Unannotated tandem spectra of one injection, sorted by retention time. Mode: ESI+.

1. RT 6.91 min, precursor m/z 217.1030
> 217.1025  100
> 204.1209  11
> 173.9815  11
> 116.9878  10
> 213.0071  10
> 186.0974  10
> 140.0020  9
> 212.0005  9
> 174.9784  9
> 136.9229  9
> 181.0477  9
> 135.0681  9
> 176.1095  9
> 198.1181  8
> 159.0020  8
> 202.0282  8
> 200.8404  7
> 98.9849  6

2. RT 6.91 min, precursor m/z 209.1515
> 209.1539  100
> 83.0182  11
> 184.9604  10
> 126.9782  10
> 194.9497  9
> 170.9437  8
> 179.1075  8
> 197.0926  8
> 130.0835  8
> 194.1275  8
> 178.0960  7
> 84.9604  6
> 185.0242  6
> 192.1308  6
> 149.0517  5

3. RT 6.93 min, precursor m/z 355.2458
> 355.2415  100
> 132.1080  12
> 144.0562  10
> 217.1040  9
> 238.9291  8
> 321.0633  8
> 340.2768  8
> 248.9644  8
> 293.0679  8
> 127.0068  7
> 342.3624  7
> 144.9661  7
> 177.1613  7
> 275.0154  7
> 205.1247  6
> 283.9395  6
> 171.0833  6
> 208.0979  6

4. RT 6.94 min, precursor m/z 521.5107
> 498.4955  100
> 519.0104  25
> 210.8820  17
> 381.3561  16
> 385.2780  15
> 195.0553  14
> 334.1271  13
> 501.1053  13
> 371.9442  12
> 132.9733  12
> 351.0564  12
> 312.9672  11
> 359.1470  11
> 465.4151  11
> 371.7584  11
> 442.4920  11
> 457.0691  11
> 295.9132  10

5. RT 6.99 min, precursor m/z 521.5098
> 498.4903  100
> 498.9915  12
> 507.4964  11
> 385.2791  10
> 391.1794  10
> 431.4302  9
> 447.1900  9
> 499.6085  9
> 220.9600  9
> 215.0514  9
> 414.0884  8
> 166.0927  8
> 419.3022  8
> 441.4804  8
> 470.0770  7
> 480.2263  7
> 387.8957  7
> 451.9918  7

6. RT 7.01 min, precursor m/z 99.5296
> 87.0047  100
> 88.0014  100
> 96.0073  69

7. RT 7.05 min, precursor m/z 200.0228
> 98.9726  100
> 158.9616  22
> 187.1142  17
> 159.0051  15
> 175.9823  14
> 176.9771  12
> 127.0364  10
> 183.9691  10
> 117.9519  10
> 195.0267  8
> 136.9865  8
> 128.9508  8
> 182.9468  8
> 157.9728  7
> 115.9520  7
> 159.9432  7
> 139.9994  7
> 159.9619  7

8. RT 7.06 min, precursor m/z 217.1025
> 217.1015  100
> 151.9386  26
> 184.0397  12
> 150.9702  9
> 176.0206  9
> 191.9769  8
> 176.9756  7
> 153.9352  7
> 162.0114  7
> 170.1522  7
> 194.9916  7
> 74.9262  6
> 154.1497  6
> 98.9695  6
> 151.9873  5
> 174.9669  5
> 175.9601  5
> 193.9914  5

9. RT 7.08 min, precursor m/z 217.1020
> 217.1031  100
> 140.0009  12
> 176.9733  10
> 207.0862  9
> 140.9942  9
> 194.8692  9
> 187.1165  8
> 191.9648  8
> 98.9828  8
> 133.9676  6
> 156.9559  6
> 158.0130  6
> 134.9237  6
> 174.9839  5
> 176.0202  5
> 193.9422  5
> 194.0086  5
> 173.0497  5

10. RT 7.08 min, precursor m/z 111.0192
> 87.0022  100
> 100.0141  34
> 77.9965  33
> 88.0043  23
> 99.0131  16
> 97.9978  12
> 77.8777  12
> 79.9959  12
> 92.8711  12
> 79.0180  10
> 98.0135  10
> 97.0251  10
> 82.9948  9
> 109.0195  9
> 97.0064  9
> 99.9450  8
> 109.0347  6

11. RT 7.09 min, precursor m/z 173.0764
> 173.0790  100
> 131.9288  27
> 167.9521  12
> 150.0150  11
> 164.0950  8
> 156.0132  8
> 132.0004  8
> 167.9693  8
> 141.0426  7
> 139.1102  7
> 130.0567  6
> 127.9760  6
> 90.9459  6
> 132.9392  6
> 161.0925  5
> 117.0336  5
> 123.0258  5
> 158.9158  4

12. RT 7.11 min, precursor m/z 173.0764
> 173.0782  100
> 149.9397  26
> 167.0119  15
> 140.0091  14
> 114.0898  13
> 153.0597  13
> 121.0036  12
> 136.0090  11
> 133.9279  11
> 134.0484  11
> 141.0300  11
> 154.9648  10
> 131.9280  9
> 150.0124  9
> 130.0949  8
> 97.9865  8
> 90.9004  4
> 140.1004  4

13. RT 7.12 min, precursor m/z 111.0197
> 87.0021  100
> 96.0088  53
> 99.0103  45
> 82.9967  33
> 89.9505  28
> 83.9962  19
> 106.0129  19
> 111.0221  19
> 88.0026  18
> 98.0198  17
> 79.0192  17
> 78.9971  16
> 100.0104  16
> 97.0086  7

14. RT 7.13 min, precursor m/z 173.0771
> 173.0761  100
> 131.9260  18
> 131.9982  12
> 133.9259  12
> 155.9688  9
> 149.9421  9
> 166.0255  8
> 149.0162  8
> 132.9583  8
> 140.0363  8
> 158.9327  8
> 150.9192  6
> 140.9940  6
> 151.0682  6
> 104.0073  4

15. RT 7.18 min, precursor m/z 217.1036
> 217.1021  100
> 98.9706  14
> 133.9282  12
> 150.9629  12
> 135.9278  10
> 154.9148  10
> 167.0869  10
> 159.0083  10
> 167.0233  8
> 173.9824  8
> 188.0189  8
> 182.0298  8
> 191.9666  7
> 158.0647  7
> 177.0191  7
> 194.9724  6
> 171.0379  6
> 175.9134  6

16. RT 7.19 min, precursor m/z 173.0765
> 173.0771  100
> 150.0115  23
> 131.9291  19
> 133.9256  8
> 158.0755  7
> 116.0713  7
> 150.0755  7
> 85.0731  6
> 150.9409  6
> 154.9628  6
> 149.9629  6
> 130.9296  5
> 153.9532  5
> 162.0661  5
> 149.9433  5
> 132.0005  4
> 145.0353  4
> 161.0594  4

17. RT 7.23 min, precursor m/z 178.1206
> 178.1198  100
> 119.0457  23
> 97.9977  9
> 163.9933  7
> 135.9603  7
> 163.0319  7
> 98.9860  7
> 156.9633  7
> 92.0567  6
> 135.9292  6
> 150.0127  5
> 159.9655  4
> 167.0194  3

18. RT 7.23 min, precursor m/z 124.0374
> 124.0379  100
> 91.0263  2
> 113.9655  1
> 122.0239  1

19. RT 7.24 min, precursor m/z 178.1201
> 178.1218  100
> 119.0449  28
> 135.9212  12
> 97.9918  11
> 98.9747  11
> 84.9618  8
> 167.9790  7
> 155.9994  7
> 155.9666  6
> 144.9820  5
> 173.0105  5
> 119.0186  4
> 103.9527  4
> 172.9881  4
> 130.9973  3

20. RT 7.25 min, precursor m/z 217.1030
> 217.1019  100
> 174.9562  15
> 133.9692  13
> 173.9861  11
> 176.9710  10
> 215.1267  9
> 173.9598  7
> 213.0038  7
> 140.0014  6
> 116.9769  6
> 132.0042  6
> 134.8865  6
> 133.9297  5
> 134.9564  5
> 131.9725  5
> 135.9255  5
> 112.9919  4
> 131.0025  4

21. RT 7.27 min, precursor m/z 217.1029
> 217.1035  100
> 194.9832  21
> 158.0052  15
> 133.9273  13
> 176.9521  9
> 173.9798  8
> 98.9804  7
> 180.9122  7
> 190.9665  7
> 149.0124  7
> 177.0186  6
> 141.0015  6
> 185.0693  6
> 134.9648  6
> 174.9648  6
> 97.9919  6
> 132.9593  5
> 151.9757  5

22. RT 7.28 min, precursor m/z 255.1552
> 255.1553  100
> 166.1692  12
> 212.2246  11
> 77.0076  11
> 144.9983  11
> 212.9865  11
> 250.9921  11
> 132.9566  11
> 214.9150  11
> 133.9570  10
> 236.1376  9
> 84.9610  9
> 165.0555  8
> 115.9101  8
> 193.1557  8
> 151.1453  8
> 155.9694  8
> 174.9671  8

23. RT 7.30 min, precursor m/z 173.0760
> 173.0775  100
> 131.9279  30
> 133.9329  20
> 126.0351  15
> 131.8925  15
> 149.9408  14
> 149.0000  14
> 132.0288  13
> 123.0298  11
> 110.9736  10
> 131.9995  10
> 151.9674  9
> 132.9569  9
> 140.0285  8
> 155.9687  8
> 167.9579  8
> 133.0058  7
> 150.9677  7

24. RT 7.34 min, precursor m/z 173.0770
> 173.0800  100
> 131.9282  23
> 131.9745  18
> 149.9406  16
> 150.0121  12
> 143.0534  11
> 122.0266  10
> 142.9490  7
> 149.0264  7
> 164.9122  7
> 90.9024  6
> 132.0036  5

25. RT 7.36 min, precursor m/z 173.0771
> 173.0768  100
> 149.9450  11
> 165.0135  10
> 132.0043  9
> 130.9867  8
> 131.9528  7
> 131.9091  6
> 131.9269  6
> 150.9631  6
> 129.0907  6
> 132.9570  6
> 167.0115  6
> 158.0234  5
> 167.9485  5
> 130.9390  4
> 154.0213  4
> 161.9830  4
> 150.0057  4

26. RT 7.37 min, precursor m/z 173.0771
> 173.0769  100
> 132.0057  25
> 131.9291  19
> 149.9406  19
> 131.0819  11
> 150.0152  11
> 104.0184  9
> 152.0563  9
> 155.9680  8
> 101.8658  7
> 133.9241  7
> 147.9909  7
> 113.0350  7
> 129.9775  5
> 154.9720  5

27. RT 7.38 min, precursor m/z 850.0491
> 808.0044  100
> 850.0444  32
> 809.0060  16
> 675.9752  14
> 339.9330  8
> 461.0085  8
> 319.9392  8
> 803.9509  7
> 826.9376  7
> 570.8646  6
> 610.0496  6
> 457.9460  6
> 522.9217  6
> 205.0773  6
> 748.4967  6
> 227.0255  6
> 236.9655  6
> 761.1131  6

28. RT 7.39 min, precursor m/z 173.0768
> 173.0771  100
> 167.9550  15
> 154.9648  14
> 131.9283  11
> 155.9785  11
> 113.9389  9
> 141.9745  7
> 139.9985  6
> 142.9518  6
> 163.9512  6
> 171.1302  4
> 148.9946  3

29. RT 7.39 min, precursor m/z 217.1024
> 217.1026  100
> 133.9277  31
> 139.9942  14
> 151.9757  14
> 172.0960  14
> 159.0082  13
> 141.9935  11
> 149.0167  11
> 153.9345  11
> 180.9910  10
> 175.1059  10
> 194.9745  9
> 203.0003  9
> 155.9717  9
> 191.0190  8
> 195.0161  8
> 198.1936  8
> 80.9464  8

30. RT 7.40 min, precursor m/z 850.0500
> 807.9993  100
> 850.0485  29
> 451.9357  10
> 228.9070  9
> 563.9686  8
> 809.0051  8
> 195.0896  7
> 694.0062  7
> 657.7155  6
> 675.9716  6
> 677.0013  6
> 692.9879  6
> 809.9904  6
> 493.0709  5
> 499.2801  5
> 560.5836  5
> 367.2082  5
> 621.6980  5

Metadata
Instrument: maXis
Study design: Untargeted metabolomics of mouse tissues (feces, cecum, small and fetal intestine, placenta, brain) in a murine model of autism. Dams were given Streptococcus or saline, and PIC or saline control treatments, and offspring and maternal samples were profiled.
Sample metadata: run type: blank
Title: CalTech murine model autism study
Keywords: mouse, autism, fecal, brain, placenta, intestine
